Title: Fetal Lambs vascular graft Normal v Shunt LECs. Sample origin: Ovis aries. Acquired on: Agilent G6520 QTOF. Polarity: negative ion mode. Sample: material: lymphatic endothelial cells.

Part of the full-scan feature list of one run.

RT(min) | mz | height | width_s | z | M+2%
31.06 | 171.138 | 2.5e3 | 74 | - | -
31.07 | 235.017 | 2.8e3 | 13 | - | -
31.11 | 396.864 | 2.5e3 | 26 | - | -
31.26 | 235.003 | 3.2e3 | 16 | - | -
31.61 | 249.012 | 8.0e3 | 9 | - | -
31.86 | 249.011 | 7.1e3 | 10 | - | -
31.92 | 249.015 | 6.7e3 | 8 | - | -
32.22 | 235.010 | 3.7e3 | 11 | - | -
32.42 | 249.015 | 7.5e3 | 22 | - | -
32.66 | 249.011 | 7.6e3 | 19 | - | -
32.77 | 249.015 | 7.1e3 | 10 | - | -
32.92 | 235.013 | 3.2e3 | 8 | - | -
32.92 | 171.138 | 2.7e3 | 77 | - | -
33.17 | 235.013 | 3.5e3 | 5 | - | -
33.26 | 244.966 | 3.6e3 | 401 | - | -
34.01 | 235.010 | 3.6e3 | 8 | - | -
34.17 | 249.015 | 7.0e3 | 19 | - | -
34.51 | 235.009 | 4.1e3 | 18 | - | -
34.65 | 235.003 | 3.7e3 | 7 | - | -
34.74 | 249.016 | 7.3e3 | 7 | - | -
